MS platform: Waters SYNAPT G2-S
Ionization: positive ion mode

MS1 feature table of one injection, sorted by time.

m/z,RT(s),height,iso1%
826.383,679,4.6e2,-
515.536,680,6.3e2,-
459.197,680,6.1e2,81
239.114,680,5.6e2,-
611.184,680,5.3e2,-
419.212,680,4.9e2,-
681.286,680,4.5e2,-
835.239,681,6.0e2,-
334.337,682,1.5e3,-
829.280,682,9.9e2,-
847.306,682,6.7e2,-
487.157,683,1.5e3,-
284.331,683,9.6e2,-
578.266,683,8.5e2,91
435.195,683,6.2e2,-
729.288,683,4.8e2,-
144.101,684,1.4e3,-
298.187,684,7.4e2,-
325.112,684,4.5e2,-
846.308,685,1.4e3,40
831.305,686,5.3e2,56
126.055,687,1.1e3,-
413.211,687,1.1e3,33
255.134,687,6.9e2,-
359.123,687,6.5e2,-
458.471,689,1.5e3,-
305.303,691,1.8e3,-
762.906,691,8.6e2,60
763.403,691,7.6e2,-
729.293,691,5.5e2,-
762.221,692,5.0e2,-
380.186,692,5.0e2,-
138.055,692,4.7e2,-
834.239,693,1.1e3,-
206.045,693,6.3e2,-
136.062,694,1.8e3,-
254.102,694,1.7e3,-
268.104,694,9.2e2,-
268.300,694,7.8e2,-
610.183,695,9.3e2,-
459.473,696,5.8e2,-
325.160,697,2.3e3,-
317.151,697,1.0e3,-
831.298,697,4.5e2,-
163.107,698,6.2e2,-
611.183,698,5.9e2,-
468.075,705,9.1e2,-
835.231,705,5.8e2,-
833.241,708,1.0e3,-
667.228,709,1.4e3,-
649.215,709,7.4e2,31
289.231,709,5.1e2,-
288.227,710,1.3e3,-
401.120,711,2.0e3,-
151.625,711,8.9e2,-
152.056,711,5.9e2,-
616.259,712,7.0e2,51
810.373,712,5.5e2,-
341.002,713,7.1e2,-
213.073,713,5.5e2,-
226.180,713,4.8e2,-
253.155,713,4.7e2,-
573.192,715,1.0e3,-
283.128,715,9.5e2,-
313.139,715,8.7e2,-
643.254,715,6.9e2,-
793.875,716,6.0e2,-
240.232,716,5.7e2,-
487.505,717,4.4e2,-
471.182,718,1.1e3,-
208.169,718,5.5e2,-
745.267,719,8.1e2,-
300.113,719,5.4e2,29
459.473,719,5.4e2,-
643.261,720,5.0e2,-
156.065,721,5.9e2,-
299.149,722,1.7e3,-
729.290,722,7.0e2,-
227.110,722,6.8e2,-
402.122,722,5.6e2,-
385.146,723,1.4e3,22
793.373,723,1.3e3,75
659.229,723,8.7e2,-
557.219,723,8.2e2,-
359.123,723,7.3e2,-
240.268,724,1.6e3,-
831.302,725,6.0e2,61
815.331,725,4.7e2,70
486.502,726,9.5e2,-
236.149,728,6.7e2,-
459.476,728,5.1e2,-
626.287,731,7.8e2,59
217.045,733,6.9e2,-
495.100,734,1.2e3,-
261.052,734,8.3e2,-
801.375,734,7.2e2,-
679.799,734,5.9e2,-
155.045,734,5.2e2,-
136.931,734,5.0e2,-
487.211,736,2.2e3,40
375.097,737,7.9e2,-
654.797,737,5.4e2,-
433.977,739,6.1e2,-
471.924,739,5.1e2,-
284.331,741,9.7e2,-
313.138,741,7.4e2,-
402.097,741,5.3e2,-
279.093,744,5.4e2,-
810.382,745,5.6e2,-
724.338,746,5.7e2,-
638.301,747,5.4e2,-
611.188,748,5.2e2,-
115.489,749,7.2e2,-
283.085,749,4.9e2,-
115.427,750,1.3e3,-
115.262,750,1.3e3,-
115.265,750,1.2e3,-
182.081,750,1.1e3,-
115.550,750,7.1e2,-
117.980,750,5.8e2,-
115.391,751,1.3e3,-
182.123,751,1.3e3,-
182.195,751,1.3e3,-
115.405,751,1.2e3,-
182.107,751,1.2e3,-
182.864,751,1.1e3,-
115.447,751,1.0e3,-
182.156,751,1.0e3,-
182.331,751,9.3e2,-
115.457,751,9.0e2,-
115.837,751,7.9e2,-
182.888,751,6.6e2,-
115.987,751,6.1e2,-
115.516,751,6.0e2,-
118.373,751,5.7e2,-
115.232,751,5.5e2,-
115.158,751,5.0e2,-
115.422,752,1.5e3,-
182.089,752,1.5e3,-
182.050,752,1.4e3,-
115.302,752,1.4e3,-
115.439,752,1.3e3,-
115.341,752,1.3e3,-
115.314,752,1.1e3,-
115.372,752,1.1e3,-
115.368,752,1.1e3,-
182.190,752,1.0e3,-
182.162,752,1.0e3,-
115.382,752,1.0e3,-
115.237,752,9.9e2,-
182.021,752,9.6e2,-
115.204,752,8.9e2,-
283.047,752,8.9e2,-
115.253,752,8.7e2,-
115.295,752,8.6e2,-
115.346,752,8.5e2,-
115.867,752,7.8e2,-
182.381,752,7.7e2,-
182.309,752,6.5e2,-
182.351,752,5.7e2,-
116.019,752,4.5e2,-
182.137,753,1.8e3,-
182.620,753,1.5e3,-
115.764,753,1.5e3,-
182.237,753,1.2e3,-
115.270,753,1.2e3,-
115.397,753,9.8e2,-
182.150,753,9.6e2,-
115.476,753,9.3e2,-
182.928,753,8.9e2,-
182.393,753,8.2e2,-
182.060,753,8.1e2,-
115.247,753,7.8e2,-
117.860,753,6.4e2,-
115.508,753,6.2e2,-
182.276,753,5.9e2,-
115.962,753,4.5e2,-
115.321,754,2.1e3,-
115.782,754,1.7e3,-
115.823,754,1.6e3,-
182.167,754,1.5e3,-
182.117,754,1.4e3,-
115.414,754,1.3e3,-
115.243,754,1.2e3,-
115.647,754,1.2e3,-
115.364,754,1.2e3,-
115.916,754,1.1e3,-
115.219,754,1.0e3,-
115.599,754,9.2e2,-
182.587,754,9.2e2,-
182.823,754,8.6e2,-
115.499,754,8.2e2,-
182.785,754,8.2e2,-
115.529,754,6.4e2,-
116.342,754,5.3e2,-
115.841,755,2.1e3,-
182.768,755,1.9e3,-
182.707,755,1.8e3,-
115.750,755,1.8e3,-
115.812,755,1.8e3,-
